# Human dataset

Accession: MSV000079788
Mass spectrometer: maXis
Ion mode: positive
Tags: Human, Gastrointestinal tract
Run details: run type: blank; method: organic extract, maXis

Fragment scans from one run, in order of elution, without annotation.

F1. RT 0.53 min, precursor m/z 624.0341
* 622.0293 , 100.0
* 540.0046 , 11.6
* 477.9876 , 4.8
* 393.9692 , 4.0
* 558.0154 , 3.9
* 475.9924 , 3.4
* 455.9862 , 2.5
* 413.9760 , 2.5
* 624.0320 , 2.4

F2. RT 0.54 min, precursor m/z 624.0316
* 622.0286 , 100.0
* 540.0042 , 11.3
* 477.9875 , 4.7
* 558.0143 , 4.0
* 393.9689 , 2.8
* 475.9921 , 2.6
* 455.9850 , 2.5
* 624.0302 , 2.1

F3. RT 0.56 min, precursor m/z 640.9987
* 602.0193 , 100.0
* 603.0223 , 23.2
* 518.0031 , 20.2
* 582.0125 , 16.1
* 455.9829 , 12.7
* 274.9263 , 9.2
* 135.9685 , 8.8
* 371.9582 , 8.3
* 323.2187 , 8.2
* 392.9516 , 8.2

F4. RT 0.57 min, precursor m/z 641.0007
* 602.0217 , 100.0
* 539.9924 , 25.4
* 619.9593 , 20.6
* 582.0200 , 15.1
* 562.0082 , 15.0
* 603.0191 , 14.8
* 331.1680 , 14.0
* 352.9361 , 13.2
* 165.9540 , 12.6
* 248.9782 , 12.6

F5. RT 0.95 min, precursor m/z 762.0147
* 695.9694 , 100.0
* 677.9637 , 99.4
* 739.9592 , 63.3
* 721.9468 , 34.2
* 602.0176 , 31.7
* 678.9668 , 22.8
* 502.0098 , 19.4
* 539.9999 , 19.4
* 332.9626 , 17.9
* 693.9321 , 16.9

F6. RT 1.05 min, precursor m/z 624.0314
* 622.0285 , 100.0
* 540.0037 , 14.1
* 477.9870 , 5.1
* 558.0134 , 3.9
* 393.9688 , 3.7
* 475.9905 , 3.1
* 455.9855 , 2.9
* 624.0303 , 2.4
* 413.9746 , 2.1
* 331.9518 , 2.0

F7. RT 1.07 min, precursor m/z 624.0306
* 622.0287 , 100.0
* 540.0041 , 12.2
* 477.9867 , 5.0
* 558.0142 , 4.0
* 393.9688 , 3.1
* 475.9912 , 2.7
* 624.0304 , 2.6
* 455.9854 , 2.6
* 413.9745 , 2.1
* 415.9699 , 2.0

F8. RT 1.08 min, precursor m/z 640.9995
* 602.0156 , 100.0
* 603.0233 , 39.3
* 542.0915 , 20.2
* 582.0152 , 19.0
* 517.9939 , 18.1
* 393.9881 , 17.7
* 456.0295 , 15.9
* 188.2259 , 15.7
* 602.1459 , 14.9
* 112.0524 , 14.5

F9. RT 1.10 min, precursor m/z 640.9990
* 602.0199 , 100.0
* 539.9909 , 21.8
* 518.0010 , 18.0
* 603.0237 , 17.8
* 455.9875 , 13.1
* 637.9661 , 11.5
* 582.0071 , 11.0
* 319.0009 , 9.7
* 417.9615 , 9.3
* 105.9864 , 9.2

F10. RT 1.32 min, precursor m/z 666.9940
* 622.0245 , 100.0
* 540.0038 , 16.6
* 623.0315 , 13.3
* 622.1483 , 7.4
* 456.6622 , 7.0
* 413.9827 , 6.6
* 415.9732 , 6.3
* 477.9901 , 6.0
* 602.0194 , 6.0
* 520.0047 , 5.7

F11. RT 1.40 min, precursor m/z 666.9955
* 622.0260 , 100.0
* 623.0250 , 19.3
* 540.0031 , 10.8
* 477.9851 , 8.4
* 351.9667 , 6.3
* 141.1083 , 6.3
* 602.0272 , 5.8
* 558.0170 , 5.6
* 623.1001 , 5.1
* 188.0078 , 5.0

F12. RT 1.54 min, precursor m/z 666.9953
* 622.0252 , 100.0
* 539.9985 , 14.8
* 623.0352 , 12.4
* 184.0145 , 6.8
* 621.5942 , 6.4
* 622.3825 , 6.2
* 477.9833 , 5.7
* 413.0450 , 5.5
* 173.1070 , 5.4
* 334.8641 , 5.3

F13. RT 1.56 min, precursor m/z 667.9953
* 622.0267 , 100.0
* 623.0306 , 22.0
* 540.0035 , 19.7
* 353.9524 , 14.0
* 290.9298 , 10.1
* 320.2235 , 9.4
* 106.8847 , 9.3
* 624.0342 , 9.3
* 602.0203 , 8.5
* 116.0687 , 8.4

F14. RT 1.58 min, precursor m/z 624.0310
* 622.0283 , 100.0
* 540.0043 , 13.3
* 477.9869 , 5.7
* 558.0135 , 4.0
* 393.9691 , 3.6
* 475.9918 , 2.8
* 455.9853 , 2.8
* 415.9703 , 2.2
* 413.9737 , 2.2

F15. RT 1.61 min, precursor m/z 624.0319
* 622.0285 , 100.0
* 540.0040 , 12.0
* 477.9878 , 4.8
* 558.0138 , 4.1
* 393.9692 , 3.8
* 455.9847 , 2.9
* 475.9909 , 2.8
* 624.0312 , 2.6
* 331.9519 , 2.2
* 413.9753 , 2.1

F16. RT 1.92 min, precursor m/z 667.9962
* 622.0269 , 100.0
* 623.0233 , 19.4
* 540.0003 , 16.5
* 624.0291 , 10.2
* 558.0185 , 9.8
* 496.4138 , 9.7
* 149.1317 , 8.8
* 106.9073 , 8.4
* 531.9534 , 8.3
* 333.9083 , 7.9

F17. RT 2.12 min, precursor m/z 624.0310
* 622.0285 , 100.0
* 540.0043 , 12.2
* 477.9867 , 6.3
* 558.0146 , 4.7
* 475.9914 , 3.9
* 393.9699 , 3.6
* 455.9843 , 3.4
* 624.0320 , 2.8
* 413.9758 , 2.4
* 331.9525 , 2.3

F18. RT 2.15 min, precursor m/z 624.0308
* 622.0287 , 100.0
* 540.0041 , 12.4
* 477.9877 , 4.3
* 558.0131 , 4.3
* 475.9921 , 3.1
* 393.9692 , 3.1
* 455.9849 , 3.0

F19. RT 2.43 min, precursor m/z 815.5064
* 815.5061 , 100.0
* 184.0696 , 9.9
* 307.1421 , 6.5
* 222.9696 , 5.8
* 199.1044 , 5.3
* 463.8950 , 5.3
* 693.1630 , 5.2
* 371.0307 , 5.2
* 523.7331 , 5.2
* 412.1851 , 4.9

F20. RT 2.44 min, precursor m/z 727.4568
* 727.4561 , 100.0
* 291.2365 , 1.6
* 365.1312 , 1.4
* 569.9879 , 1.4
* 268.8887 , 1.3
* 337.1598 , 1.3
* 407.0920 , 1.3
* 560.7055 , 1.2
* 725.1596 , 1.2
* 133.0879 , 1.1

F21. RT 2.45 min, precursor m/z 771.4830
* 771.4835 , 100.0
* 302.0736 , 10.5
* 445.2278 , 10.2
* 184.0713 , 9.6
* 305.1736 , 9.6
* 97.0679 , 9.3
* 417.3954 , 9.3
* 335.1590 , 9.0
* 444.1380 , 8.8
* 544.7516 , 8.8

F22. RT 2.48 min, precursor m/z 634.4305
* 335.1134 , 100.0
* 336.1185 , 37.6
* 320.2184 , 33.1
* 147.0748 , 26.5
* 291.2229 , 24.2
* 133.0823 , 22.2
* 319.2180 , 20.2
* 177.1038 , 19.7
* 321.2236 , 17.9
* 177.1236 , 15.5

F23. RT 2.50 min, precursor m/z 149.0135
* 121.0199 , 100.0
* 149.0141 , 96.8
* 93.0264 , 20.0
* 105.9511 , 10.7
* 105.0711 , 10.2
* 122.0267 , 8.3
* 109.0672 , 8.0
* 123.0237 , 7.0

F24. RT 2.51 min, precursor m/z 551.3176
* 551.3167 , 100.0
* 277.1954 , 9.2
* 275.1789 , 6.8
* 471.2753 , 4.5
* 155.0565 , 4.4
* 537.5731 , 4.1
* 167.0283 , 4.0
* 224.0460 , 4.0
* 277.1178 , 3.8
* 318.2641 , 3.7

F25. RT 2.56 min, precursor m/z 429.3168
* 429.3175 , 100.0
* 133.9319 , 19.7
* 353.1813 , 14.5
* 153.0607 , 13.3
* 311.2937 , 13.3
* 193.1697 , 12.1
* 203.1017 , 12.1
* 427.2403 , 11.6
* 205.1920 , 11.5
* 187.1125 , 11.1

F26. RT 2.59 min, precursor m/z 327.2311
* 327.2311 , 100.0
* 186.2206 , 28.3
* 109.1022 , 8.6
* 93.0688 , 7.9
* 165.1142 , 7.4
* 243.8819 , 7.4
* 215.8878 , 7.3
* 137.1370 , 6.8
* 135.1181 , 6.6
* 251.9092 , 6.2

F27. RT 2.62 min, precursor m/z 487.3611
* 487.3607 , 100.0
* 156.0764 , 2.2
* 373.1114 , 2.0
* 425.7196 , 2.0
* 210.1198 , 2.0
* 327.0125 , 2.0
* 151.9838 , 2.0
* 122.1103 , 1.9
* 251.9463 , 1.9
* 177.0005 , 1.8

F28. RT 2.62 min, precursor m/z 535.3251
* 535.3256 , 100.0
* 532.3886 , 7.6
* 170.0561 , 3.5
* 171.0580 , 3.4
* 271.1442 , 3.3
* 271.1147 , 3.2
* 357.1444 , 2.8
* 409.1832 , 2.6
* 181.1232 , 2.4
* 419.0688 , 2.3

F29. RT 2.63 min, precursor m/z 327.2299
* 327.2292 , 100.0
* 210.8849 , 33.8
* 215.8910 , 30.6
* 325.2119 , 30.6
* 186.2215 , 30.3
* 233.9009 , 24.6
* 230.8653 , 23.7
* 207.1338 , 17.5
* 121.1043 , 15.9
* 117.9609 , 15.6

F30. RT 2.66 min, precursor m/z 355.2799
* 355.2798 , 100.0
* 211.0905 , 13.9
* 353.2424 , 10.8
* 164.8777 , 10.5
* 96.0912 , 10.2
* 185.0531 , 10.2
* 250.7629 , 10.0
* 303.1768 , 10.0
* 309.2266 , 9.9
* 235.2105 , 9.7

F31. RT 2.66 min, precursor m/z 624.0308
* 622.0281 , 100.0
* 540.0037 , 13.4
* 477.9882 , 4.4
* 558.0139 , 3.8
* 393.9688 , 3.0
* 475.9917 , 2.6
* 624.0300 , 2.3
* 415.9694 , 2.2
* 455.9856 , 2.1

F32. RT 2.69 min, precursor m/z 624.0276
* 622.0244 , 100.0
* 540.0007 , 12.7
* 477.9845 , 5.8
* 558.0112 , 4.6
* 393.9670 , 3.6
* 455.9823 , 3.2
* 475.9883 , 3.1
* 413.9715 , 2.9
* 624.0284 , 2.4
* 415.9684 , 2.2

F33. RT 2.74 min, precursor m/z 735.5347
* 735.5359 , 100.0
* 733.5211 , 9.6
* 321.2486 , 7.5
* 184.0739 , 6.5
* 133.0917 , 5.8
* 203.0265 , 5.5
* 413.8746 , 4.6
* 325.2800 , 4.1
* 393.2357 , 4.0
* 720.8512 , 3.8

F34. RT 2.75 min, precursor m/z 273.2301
* 273.2303 , 100.0
* 258.2049 , 40.6
* 201.1703 , 28.8
* 145.1063 , 27.3
* 188.1250 , 19.0
* 111.0843 , 16.9
* 97.0681 , 12.8
* 123.0849 , 12.3
* 149.1014 , 12.2
* 161.1003 , 11.8

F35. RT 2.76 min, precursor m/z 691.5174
* 691.5178 , 100.0
* 689.5087 , 3.3
* 319.2787 , 3.0
* 246.1627 , 2.7
* 405.3115 , 2.6
* 385.3111 , 2.5
* 394.2863 , 2.5
* 78.0948 , 2.5
* 203.0576 , 2.5
* 388.2939 , 2.5

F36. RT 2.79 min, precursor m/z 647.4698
* 647.4708 , 100.0
* 645.4561 , 23.4
* 388.9212 , 16.1
* 379.3338 , 13.6
* 405.3516 , 13.4
* 166.0497 , 13.2
* 334.2699 , 12.3
* 184.8849 , 11.8
* 310.3257 , 11.6
* 374.8678 , 10.5

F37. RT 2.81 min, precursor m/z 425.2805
* 425.2798 , 100.0
* 331.2069 , 7.6
* 315.1227 , 6.0
* 167.1013 , 5.4
* 273.1465 , 5.3
* 313.1994 , 4.5
* 181.0575 , 4.4
* 385.1801 , 4.2
* 151.0061 , 4.0
* 229.1624 , 3.8

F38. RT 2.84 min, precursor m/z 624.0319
* 622.0291 , 100.0
* 540.0042 , 12.6
* 477.9869 , 4.8
* 558.0151 , 4.0
* 393.9691 , 3.3
* 475.9908 , 3.2
* 455.9852 , 2.7
* 624.0308 , 2.2
* 413.9752 , 2.1
* 331.9520 , 2.0

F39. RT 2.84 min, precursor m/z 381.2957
* 214.2511 , 100.0
* 381.2965 , 72.7
* 215.2579 , 38.8
* 259.1703 , 31.1
* 339.2264 , 23.9
* 327.1929 , 22.9
* 338.3323 , 21.6
* 379.3102 , 21.1
* 379.2811 , 19.7
* 215.0667 , 18.9

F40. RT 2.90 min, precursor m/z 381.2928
* 214.2508 , 100.0
* 338.3402 , 41.5
* 381.2909 , 30.5
* 240.2318 , 25.0
* 135.1136 , 19.3
* 165.0884 , 18.5
* 115.9652 , 17.5
* 241.1971 , 17.5
* 304.2346 , 17.5
* 363.3213 , 17.5

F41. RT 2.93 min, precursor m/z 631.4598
* 631.4575 , 100.0
* 629.4373 , 14.4
* 136.0746 , 4.6
* 423.2140 , 4.5
* 610.3635 , 4.4
* 350.2489 , 4.3
* 499.2064 , 4.3
* 506.3331 , 4.3
* 371.0307 , 4.1
* 447.2845 , 4.1

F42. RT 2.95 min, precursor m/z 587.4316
* 587.4326 , 100.0
* 558.0016 , 11.2
* 556.0893 , 6.8
* 262.1166 , 6.2
* 202.9806 , 6.1
* 378.7848 , 5.9
* 109.1006 , 5.7
* 203.1703 , 5.3
* 450.2857 , 5.2
* 195.0592 , 5.1

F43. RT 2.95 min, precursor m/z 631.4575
* 631.4534 , 100.0
* 629.4416 , 26.7
* 469.4061 , 17.7
* 211.0394 , 16.2
* 284.9496 , 16.0
* 284.8053 , 13.7
* 395.0648 , 13.5
* 189.1636 , 13.3
* 301.1349 , 13.0
* 253.0948 , 12.8

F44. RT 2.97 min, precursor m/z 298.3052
* 298.3040 , 100.0
* 102.0893 , 18.1
* 116.1074 , 7.9
* 149.1248 , 7.2
* 279.9683 , 6.6
* 215.8816 , 6.2
* 233.8953 , 5.7
* 212.0534 , 5.6
* 173.0211 , 4.9
* 184.8891 , 4.8

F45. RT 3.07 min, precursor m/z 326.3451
* 326.3447 , 100.0
* 256.2641 , 71.6
* 238.8839 , 22.1
* 253.9087 , 21.6
* 109.1029 , 20.6
* 235.9007 , 19.3
* 228.8940 , 17.8
* 217.8867 , 17.2
* 186.2228 , 16.5
* 215.8912 , 16.5

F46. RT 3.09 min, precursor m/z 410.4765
* 410.4765 , 100.0
* 214.2567 , 12.5
* 242.2850 , 6.7
* 219.0518 , 5.4
* 270.3161 , 3.9
* 120.9369 , 3.6
* 338.0601 , 3.5
* 171.0370 , 3.4
* 197.0877 , 3.4
* 153.0236 , 3.3

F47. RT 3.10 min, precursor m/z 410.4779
* 410.4799 , 100.0
* 242.2884 , 19.1
* 214.2578 , 6.1
* 161.1456 , 4.8
* 187.0267 , 4.8
* 141.1327 , 4.6
* 355.2817 , 4.3
* 270.0367 , 4.2
* 356.2415 , 4.2
* 97.9554 , 3.8

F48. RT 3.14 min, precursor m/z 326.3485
* 326.3484 , 100.0
* 284.3007 , 92.3
* 243.8908 , 38.4
* 233.9028 , 36.1
* 192.8777 , 24.9
* 215.9106 , 23.6
* 107.0890 , 22.6
* 238.8867 , 22.4
* 116.9743 , 21.0
* 235.9022 , 20.8

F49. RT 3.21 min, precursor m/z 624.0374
* 622.0343 , 100.0
* 540.0087 , 16.9
* 477.9921 , 6.7
* 558.0198 , 5.3
* 393.9720 , 4.1
* 455.9901 , 3.8
* 475.9967 , 3.5
* 413.9792 , 3.2
* 541.0126 , 2.7
* 415.9753 , 2.6

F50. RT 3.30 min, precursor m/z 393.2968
* 149.0231 , 100.0
* 174.9890 , 15.7
* 170.9927 , 14.0
* 150.0255 , 9.9
* 198.9988 , 9.9
* 313.1689 , 9.9
* 173.0099 , 9.0
* 201.0060 , 7.6
* 241.0735 , 7.4
* 185.0118 , 7.2

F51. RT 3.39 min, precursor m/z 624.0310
* 622.0286 , 100.0
* 540.0050 , 12.8
* 477.9879 , 5.1
* 393.9692 , 4.0
* 558.0147 , 4.0
* 475.9924 , 2.8
* 455.9866 , 2.8
* 624.0320 , 2.2
* 413.9753 , 2.1

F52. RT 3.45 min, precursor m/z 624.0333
* 622.0286 , 100.0
* 540.0047 , 13.9
* 477.9874 , 5.1
* 558.0156 , 4.0
* 475.9919 , 3.2
* 393.9695 , 3.0
* 455.9854 , 3.0
* 624.0319 , 2.7
* 415.9713 , 2.3
* 331.9539 , 2.1

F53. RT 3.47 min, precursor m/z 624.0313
* 622.0286 , 100.0
* 540.0046 , 12.1
* 477.9889 , 5.5
* 558.0137 , 4.0
* 393.9690 , 3.0
* 475.9924 , 2.8
* 455.9848 , 2.7
* 624.0311 , 2.3

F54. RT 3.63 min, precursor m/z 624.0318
* 622.0286 , 100.0
* 540.0049 , 12.2
* 477.9870 , 5.4
* 558.0146 , 4.1
* 475.9926 , 3.4
* 393.9692 , 3.3
* 413.9742 , 2.4
* 455.9863 , 2.3
* 624.0321 , 2.2
* 415.9716 , 2.0

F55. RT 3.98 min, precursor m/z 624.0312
* 622.0287 , 100.0
* 540.0042 , 11.2
* 477.9877 , 4.4
* 558.0143 , 4.4
* 475.9909 , 3.3
* 393.9684 , 3.0
* 624.0311 , 2.5
* 455.9852 , 2.4
* 415.9702 , 2.2
* 331.9525 , 2.0

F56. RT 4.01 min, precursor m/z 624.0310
* 622.0288 , 100.0
* 540.0041 , 10.7
* 477.9871 , 4.7
* 558.0145 , 3.7
* 393.9683 , 3.5
* 475.9916 , 3.3
* 455.9861 , 2.2
* 624.0311 , 2.0

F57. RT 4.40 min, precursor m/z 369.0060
* 297.9892 , 100.0
* 355.9553 , 97.8
* 311.9427 , 90.4
* 247.9326 , 79.6
* 353.9497 , 79.1
* 288.9853 , 67.2
* 271.9338 , 61.0
* 351.9655 , 61.0
* 315.8857 , 57.6
* 307.9924 , 55.4

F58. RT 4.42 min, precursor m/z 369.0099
* 229.9247 , 100.0
* 355.9504 , 90.7
* 317.9920 , 88.5
* 245.9369 , 76.9
* 274.9339 , 58.3
* 212.9182 , 57.1
* 265.9358 , 56.1
* 329.9475 , 55.5
* 232.9245 , 54.9
* 247.9305 , 52.7

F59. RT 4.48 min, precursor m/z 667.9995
* 622.0250 , 100.0
* 623.0375 , 16.7
* 540.0051 , 10.9
* 477.9877 , 10.0
* 558.0057 , 7.6
* 371.9614 , 6.4
* 413.9777 , 6.1
* 477.0187 , 6.1
* 287.9467 , 5.2
* 602.0182 , 4.8

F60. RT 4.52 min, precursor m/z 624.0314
* 622.0289 , 100.0
* 540.0040 , 13.5
* 477.9880 , 5.2
* 558.0140 , 3.9
* 455.9851 , 3.1
* 393.9696 , 3.1
* 475.9909 , 2.9
* 413.9751 , 2.1
* 331.9521 , 2.1

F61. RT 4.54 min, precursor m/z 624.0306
* 622.0286 , 100.0
* 540.0038 , 13.6
* 477.9872 , 4.8
* 558.0131 , 4.6
* 393.9689 , 3.2
* 475.9917 , 2.9
* 413.9747 , 2.4
* 624.0312 , 2.4
* 455.9847 , 2.4
* 331.9524 , 2.0

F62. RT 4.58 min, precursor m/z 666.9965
* 622.0250 , 100.0
* 623.0248 , 15.3
* 540.0000 , 12.7
* 558.0089 , 6.7
* 602.0295 , 5.3
* 477.9821 , 4.7
* 455.9827 , 4.6
* 463.7234 , 3.8
* 513.9711 , 3.4
* 368.8284 , 3.3

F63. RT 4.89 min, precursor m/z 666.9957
* 622.0259 , 100.0
* 540.0029 , 23.8
* 623.0229 , 17.4
* 477.9856 , 7.5
* 558.0139 , 6.9
* 602.0202 , 6.8
* 624.0428 , 4.6
* 475.9958 , 4.5
* 520.0036 , 4.1
* 541.0177 , 3.8

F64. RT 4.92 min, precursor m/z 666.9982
* 622.0243 , 100.0
* 623.0283 , 18.1
* 602.0175 , 12.4
* 540.0015 , 7.3
* 519.9985 , 6.2
* 558.0204 , 5.4
* 622.1605 , 5.3
* 393.9723 , 5.1
* 414.9620 , 5.1
* 624.0246 , 5.0

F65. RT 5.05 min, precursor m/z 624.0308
* 622.0285 , 100.0
* 540.0037 , 13.1
* 477.9881 , 5.6
* 558.0137 , 4.4
* 475.9909 , 3.2
* 393.9681 , 3.2
* 455.9859 , 2.7
* 624.0311 , 2.5
* 331.9525 , 2.3

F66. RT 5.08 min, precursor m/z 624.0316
* 622.0288 , 100.0
* 540.0036 , 12.3
* 477.9874 , 5.6
* 558.0136 , 4.3
* 393.9694 , 3.2
* 455.9856 , 3.2
* 475.9909 , 3.0
* 624.0295 , 2.3
* 413.9745 , 2.0

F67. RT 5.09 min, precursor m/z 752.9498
* 602.0237 , 100.0
* 540.0024 , 49.7
* 711.9213 , 43.8
* 622.0262 , 42.2
* 729.9337 , 37.0
* 582.0244 , 24.2
* 731.9219 , 21.9
* 728.9680 , 21.4
* 519.9982 , 19.2
* 599.0209 , 17.6

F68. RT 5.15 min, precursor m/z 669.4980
* 622.0231 , 100.0
* 540.0001 , 21.7
* 623.0342 , 19.6
* 602.0183 , 16.6
* 582.0076 , 8.8
* 455.9816 , 6.7
* 475.9930 , 6.3
* 603.0226 , 6.0
* 287.9434 , 5.8
* 657.9960 , 5.6

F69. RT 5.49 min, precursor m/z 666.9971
* 622.0269 , 100.0
* 623.0296 , 25.2
* 540.0047 , 10.4
* 622.1289 , 8.5
* 390.0880 , 8.0
* 352.9333 , 7.8
* 393.9764 , 7.6
* 532.1183 , 6.8
* 558.0171 , 6.6
* 623.1367 , 6.6

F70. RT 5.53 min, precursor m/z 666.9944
* 622.0267 , 100.0
* 624.0201 , 13.3
* 540.0071 , 11.4
* 457.0011 , 8.9
* 125.9925 , 8.6
* 623.0290 , 8.5
* 546.5390 , 8.3
* 483.3562 , 7.6
* 353.9599 , 7.5
* 253.9742 , 6.9

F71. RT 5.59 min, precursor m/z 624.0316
* 622.0287 , 100.0
* 540.0045 , 11.3
* 477.9879 , 4.6
* 558.0151 , 3.9
* 475.9914 , 3.1
* 393.9695 , 2.9
* 455.9849 , 2.6
* 624.0318 , 2.4
* 413.9747 , 2.1

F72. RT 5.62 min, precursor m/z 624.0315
* 622.0285 , 100.0
* 540.0037 , 12.8
* 477.9873 , 4.9
* 558.0143 , 3.8
* 393.9691 , 3.1
* 475.9915 , 3.0
* 455.9854 , 2.8
* 624.0303 , 2.2
* 413.9741 , 2.1

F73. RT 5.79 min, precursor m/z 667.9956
* 622.0245 , 100.0
* 540.0089 , 20.1
* 623.0283 , 19.8
* 558.0117 , 10.5
* 584.7318 , 9.1
* 126.0014 , 8.7
* 167.0389 , 8.2
* 415.9632 , 8.0
* 477.9944 , 7.2
* 624.0285 , 6.8

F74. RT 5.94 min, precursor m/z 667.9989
* 622.0267 , 100.0
* 623.0267 , 21.8
* 540.0058 , 15.4
* 598.0491 , 7.4
* 624.0338 , 7.3
* 360.9463 , 6.6
* 558.0168 , 6.5
* 521.8472 , 6.4
* 634.4214 , 6.4
* 621.5105 , 6.3

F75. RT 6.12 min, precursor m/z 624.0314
* 622.0289 , 100.0
* 540.0045 , 11.6
* 477.9879 , 4.5
* 558.0146 , 4.1
* 393.9693 , 3.2
* 475.9919 , 2.5
* 455.9863 , 2.4
* 624.0322 , 2.1
* 413.9753 , 2.0

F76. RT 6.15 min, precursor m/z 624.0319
* 622.0287 , 100.0
* 540.0046 , 10.7
* 477.9868 , 4.9
* 558.0135 , 4.1
* 475.9919 , 3.1
* 393.9684 , 2.7
* 455.9847 , 2.3
* 624.0303 , 2.1

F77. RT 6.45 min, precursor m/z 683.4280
* 683.4265 , 100.0
* 416.8623 , 7.8
* 521.9500 , 7.7
* 121.1030 , 7.5
* 335.1289 , 7.5
* 597.3212 , 7.5
* 123.0422 , 7.3
* 351.2976 , 7.1
* 390.1419 , 7.1
* 347.7153 , 6.6

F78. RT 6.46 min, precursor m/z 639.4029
* 639.4024 , 100.0
* 229.0981 , 11.2
* 425.7073 , 10.9
* 175.1104 , 10.4
* 281.1164 , 10.2
* 371.1458 , 10.2
* 155.9880 , 9.9
* 448.8072 , 9.4
* 270.9616 , 9.3
* 336.9690 , 9.3

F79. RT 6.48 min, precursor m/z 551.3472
* 551.3478 , 100.0
* 335.0831 , 6.9
* 303.1281 , 6.2
* 137.1285 , 5.8
* 368.3138 , 5.6
* 179.1409 , 5.5
* 349.9703 , 5.4
* 184.1046 , 5.2
* 307.9131 , 5.0
* 175.9678 , 5.0

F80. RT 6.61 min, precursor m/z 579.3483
* 579.3446 , 100.0
* 184.0713 , 8.1
* 453.2176 , 7.3
* 247.0469 , 7.1
* 162.0492 , 6.6
* 301.1386 , 6.6
* 251.0873 , 6.1
* 576.4192 , 6.0
* 183.1394 , 5.9
* 287.1382 , 5.4

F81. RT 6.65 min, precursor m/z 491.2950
* 491.2951 , 100.0
* 368.7026 , 20.4
* 404.6962 , 19.2
* 327.2188 , 14.9
* 385.0672 , 14.7
* 422.7109 , 14.5
* 349.1818 , 13.7
* 371.7930 , 13.5
* 367.1546 , 13.3
* 279.9619 , 13.1

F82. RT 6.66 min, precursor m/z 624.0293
* 622.0265 , 100.0
* 540.0028 , 11.4
* 477.9868 , 5.4
* 558.0131 , 4.1
* 393.9680 , 3.8
* 475.9910 , 3.0
* 624.0286 , 2.9
* 455.9848 , 2.8
* 413.9737 , 2.4
* 331.9525 , 2.0

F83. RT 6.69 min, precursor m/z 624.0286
* 622.0256 , 100.0
* 540.0015 , 10.7
* 558.0115 , 4.0
* 477.9848 , 4.0
* 393.9672 , 3.2
* 624.0308 , 2.6
* 455.9830 , 2.5
* 475.9888 , 2.3

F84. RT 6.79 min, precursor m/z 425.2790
* 425.2802 , 100.0
* 184.9826 , 20.3
* 359.1984 , 14.4
* 189.0014 , 13.3
* 187.0234 , 12.0
* 174.9836 , 11.2
* 321.8476 , 11.2
* 256.0950 , 9.8
* 257.1012 , 8.9
* 229.0631 , 8.8

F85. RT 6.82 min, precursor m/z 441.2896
* 441.2898 , 100.0
* 438.4971 , 22.2
* 439.5004 , 21.8
* 315.1568 , 15.0
* 176.1175 , 12.7
* 317.1500 , 12.4
* 316.1567 , 12.3
* 174.9824 , 11.4
* 188.1417 , 9.7
* 356.2665 , 9.7

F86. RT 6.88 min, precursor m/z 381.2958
* 338.3393 , 100.0
* 153.1255 , 79.4
* 214.2507 , 72.8
* 163.1451 , 70.6
* 125.0973 , 69.9
* 165.1678 , 64.7
* 107.0843 , 62.5
* 321.3189 , 55.9
* 109.1039 , 54.4
* 326.2958 , 50.7

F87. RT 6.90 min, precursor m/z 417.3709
* 149.0233 , 100.0
* 417.3692 , 28.5
* 415.3307 , 19.5
* 377.0674 , 17.1
* 155.0965 , 14.8
* 158.9722 , 12.4
* 285.1852 , 11.9
* 163.0329 , 11.7
* 145.9643 , 11.0
* 286.1293 , 10.6

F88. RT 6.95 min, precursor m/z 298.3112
* 298.3105 , 100.0
* 116.1103 , 10.9
* 257.2510 , 8.9
* 102.0916 , 8.8
* 215.8922 , 8.1
* 168.1129 , 6.9
* 256.2650 , 6.8
* 167.0117 , 6.7
* 201.0766 , 6.2
* 235.8905 , 6.1

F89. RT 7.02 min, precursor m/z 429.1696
* 415.1506 , 100.0
* 427.3416 , 63.6
* 429.1707 , 47.1
* 400.8077 , 44.9
* 203.0524 , 38.5
* 177.0010 , 36.9
* 237.1678 , 36.9
* 224.1070 , 35.3
* 190.9994 , 34.8
* 247.0882 , 34.8

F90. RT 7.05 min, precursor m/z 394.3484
* 394.3499 , 100.0
* 134.0971 , 22.7
* 323.2635 , 7.8
* 322.2561 , 5.5
* 158.9799 , 3.7
* 261.1025 , 3.5
* 156.9810 , 3.4
* 324.2682 , 3.2
* 199.0283 , 3.1
* 307.1737 , 2.7

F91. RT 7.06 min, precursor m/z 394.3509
* 394.3509 , 100.0
* 134.0982 , 23.3
* 323.2623 , 5.2
* 322.2566 , 4.7
* 173.0106 , 1.9
* 135.1025 , 1.6
* 324.2674 , 1.1
* 156.9772 , 1.0
* 325.2707 , 0.9
* 82.0812 , 0.9

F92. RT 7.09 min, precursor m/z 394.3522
* 394.3522 , 100.0
* 134.0984 , 20.7
* 323.2643 , 4.9
* 135.1019 , 2.8
* 322.2552 , 2.8
* 324.2705 , 0.9
* 184.9883 , 0.7
* 282.2216 , 0.7
* 106.0667 , 0.6
* 213.0435 , 0.5

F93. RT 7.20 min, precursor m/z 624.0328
* 622.0289 , 100.0
* 540.0048 , 14.8
* 477.9897 , 6.2
* 558.0144 , 5.5
* 393.9708 , 4.9
* 475.9940 , 3.6
* 331.9523 , 3.3
* 455.9867 , 3.1
* 624.0334 , 3.0
* 541.0074 , 2.4

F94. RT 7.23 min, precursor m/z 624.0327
* 622.0282 , 100.0
* 540.0046 , 14.0
* 477.9878 , 6.2
* 558.0162 , 4.3
* 393.9701 , 3.3
* 455.9855 , 3.3
* 475.9909 , 2.9
* 413.9753 , 2.8
* 624.0323 , 2.2
* 541.0058 , 2.1

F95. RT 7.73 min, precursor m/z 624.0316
* 622.0290 , 100.0
* 540.0048 , 13.9
* 477.9883 , 5.2
* 558.0150 , 4.3
* 475.9933 , 3.9
* 455.9857 , 3.7
* 393.9695 , 3.6
* 624.0320 , 2.9
* 331.9530 , 2.3
* 413.9760 , 2.2

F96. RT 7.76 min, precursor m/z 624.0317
* 622.0292 , 100.0
* 540.0051 , 13.8
* 477.9874 , 5.8
* 558.0153 , 4.3
* 475.9936 , 3.5
* 455.9853 , 3.0
* 393.9700 , 2.9
* 624.0330 , 2.3
* 413.9752 , 2.3
* 331.9528 , 2.2

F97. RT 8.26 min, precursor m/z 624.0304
* 622.0284 , 100.0
* 540.0042 , 11.9
* 477.9871 , 4.6
* 558.0138 , 4.0
* 475.9912 , 3.0
* 393.9693 , 3.0
* 455.9859 , 2.8
* 413.9746 , 2.1

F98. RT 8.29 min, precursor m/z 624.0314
* 622.0288 , 100.0
* 540.0042 , 11.7
* 477.9880 , 4.6
* 558.0135 , 4.1
* 475.9916 , 3.1
* 393.9688 , 2.7
* 455.9843 , 2.6
* 624.0302 , 2.3
* 413.9754 , 2.3

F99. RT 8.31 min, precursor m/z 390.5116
* 247.9308 , 100.0
* 288.9865 , 80.6
* 329.0011 , 79.8
* 375.9619 , 77.5
* 287.9537 , 76.0
* 175.8929 , 65.1
* 223.9768 , 63.6
* 331.9456 , 63.6
* 251.9635 , 62.8
* 279.9885 , 62.0

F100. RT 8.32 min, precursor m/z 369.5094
* 229.9225 , 100.0
* 247.9314 , 86.0
* 194.9388 , 81.0
* 355.9548 , 75.0
* 120.9763 , 69.0
* 333.9541 , 61.5
* 248.9750 , 59.0
* 331.9500 , 57.0
* 313.9403 , 50.5
* 204.9725 , 49.0

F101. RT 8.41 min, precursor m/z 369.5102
* 355.9516 , 100.0
* 289.9404 , 63.5
* 271.9351 , 45.5
* 297.9843 , 44.1
* 353.9596 , 41.8
* 317.9970 , 41.5
* 311.9455 , 41.1
* 270.9711 , 39.5
* 327.9950 , 35.8
* 141.9579 , 35.4

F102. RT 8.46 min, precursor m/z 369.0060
* 247.9330 , 100.0
* 245.9355 , 64.4
* 308.9943 , 49.8
* 271.9315 , 49.0
* 311.9439 , 47.8
* 296.9390 , 45.3
* 327.9643 , 44.1
* 100.9730 , 42.5
* 221.9761 , 42.1
* 355.9533 , 40.1

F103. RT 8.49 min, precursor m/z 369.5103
* 247.9305 , 100.0
* 297.9906 , 97.9
* 355.9484 , 75.9
* 229.9216 , 70.8
* 269.9291 , 58.4
* 207.8824 , 58.0
* 100.9681 , 57.4
* 141.9571 , 55.4
* 289.9485 , 53.3
* 291.9388 , 53.3

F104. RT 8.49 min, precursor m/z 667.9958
* 622.0245 , 100.0
* 623.0276 , 32.5
* 540.0020 , 10.8
* 622.1080 , 6.7
* 455.9797 , 6.3
* 558.0093 , 5.4
* 541.0087 , 5.0
* 509.3935 , 4.9
* 543.4619 , 4.9
* 441.6902 , 4.8

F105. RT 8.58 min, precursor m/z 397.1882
* 115.9600 , 100.0
* 133.9709 , 66.3
* 393.9712 , 51.4
* 229.9211 , 35.4
* 131.9743 , 33.7
* 113.9634 , 33.5
* 269.9348 , 30.5
* 331.9475 , 30.1
* 373.9570 , 28.5
* 316.9803 , 27.9

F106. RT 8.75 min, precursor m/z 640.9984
* 602.0147 , 100.0
* 562.0059 , 20.5
* 622.0200 , 14.7
* 618.0903 , 13.5
* 562.0425 , 12.2
* 495.3909 , 11.8
* 617.9592 , 11.8
* 291.0054 , 11.3
* 318.9938 , 11.1
* 582.0145 , 11.1

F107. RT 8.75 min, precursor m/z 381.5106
* 115.9574 , 100.0
* 247.9343 , 41.7
* 204.8909 , 35.9
* 245.9377 , 35.2
* 355.9548 , 31.3
* 288.9284 , 29.9
* 133.9689 , 27.0
* 113.9629 , 23.9
* 313.2056 , 22.4
* 375.9546 , 21.9

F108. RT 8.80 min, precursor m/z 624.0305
* 622.0285 , 100.0
* 540.0035 , 11.8
* 477.9875 , 4.8
* 558.0134 , 4.4
* 393.9687 , 3.2
* 475.9908 , 2.5
* 455.9860 , 2.3
* 413.9749 , 2.1
* 415.9697 , 2.0

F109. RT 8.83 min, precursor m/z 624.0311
* 622.0287 , 100.0
* 540.0039 , 12.2
* 477.9863 , 4.7
* 558.0134 , 4.2
* 393.9691 , 3.2
* 475.9912 , 2.7
* 455.9849 , 2.7
* 624.0305 , 2.1

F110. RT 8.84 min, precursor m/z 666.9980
* 622.0263 , 100.0
* 623.0222 , 18.2
* 602.0212 , 12.7
* 540.0067 , 11.8
* 455.9782 , 6.2
* 582.0119 , 6.2
* 393.9675 , 4.8
* 475.9942 , 4.8
* 477.9908 , 4.8
* 603.0167 , 4.5

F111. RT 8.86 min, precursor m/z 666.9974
* 622.0265 , 100.0
* 623.0265 , 18.4
* 539.9993 , 13.6
* 602.0140 , 9.9
* 558.0108 , 6.5
* 540.0983 , 6.4
* 455.9727 , 6.4
* 622.1689 , 4.9
* 353.9558 , 4.8
* 477.9895 , 4.6

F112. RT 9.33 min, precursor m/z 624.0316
* 622.0286 , 100.0
* 540.0046 , 12.2
* 477.9875 , 5.2
* 558.0146 , 4.5
* 393.9690 , 3.3
* 475.9915 , 2.9
* 455.9844 , 2.8
* 413.9752 , 2.3
* 624.0311 , 2.2
* 415.9696 , 2.2

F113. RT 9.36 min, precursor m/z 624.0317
* 622.0287 , 100.0
* 540.0039 , 12.8
* 477.9877 , 5.1
* 558.0139 , 4.4
* 475.9922 , 3.6
* 393.9694 , 3.4
* 455.9853 , 2.7
* 624.0325 , 2.6
* 415.9701 , 2.2

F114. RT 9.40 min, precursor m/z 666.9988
* 622.0227 , 100.0
* 623.0300 , 42.6
* 602.0162 , 27.8
* 540.0046 , 25.5
* 378.8400 , 12.7
* 310.1662 , 11.0
* 519.9971 , 11.0
* 133.0705 , 10.0
* 370.2117 , 10.0
* 391.0229 , 9.9

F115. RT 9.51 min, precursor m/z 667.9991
* 622.0252 , 100.0
* 623.0407 , 11.4
* 540.0018 , 11.0
* 622.1125 , 7.4
* 266.0086 , 6.1
* 610.5432 , 6.0
* 227.9179 , 5.4
* 313.2019 , 5.4
* 415.9955 , 5.4
* 351.0491 , 5.2

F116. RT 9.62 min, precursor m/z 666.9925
* 622.0253 , 100.0
* 623.0273 , 14.0
* 540.0139 , 12.7
* 341.9250 , 7.7
* 356.1173 , 7.0
* 637.3436 , 7.0
* 286.1689 , 6.7
* 516.8008 , 6.7
* 649.9863 , 6.7
* 164.9236 , 6.6

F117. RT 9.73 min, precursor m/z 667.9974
* 622.0261 , 100.0
* 623.0238 , 24.9
* 624.0225 , 15.2
* 540.0024 , 9.4
* 401.0109 , 7.8
* 622.1400 , 7.7
* 558.0069 , 7.3
* 237.9070 , 7.2
* 393.9687 , 7.2
* 648.9885 , 7.2

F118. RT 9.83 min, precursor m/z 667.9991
* 622.0244 , 100.0
* 623.0218 , 14.7
* 325.0687 , 11.5
* 407.8825 , 11.2
* 558.0289 , 10.9
* 591.6738 , 10.2
* 351.9584 , 9.6
* 271.9745 , 9.3
* 200.9768 , 9.2
* 372.0692 , 9.1
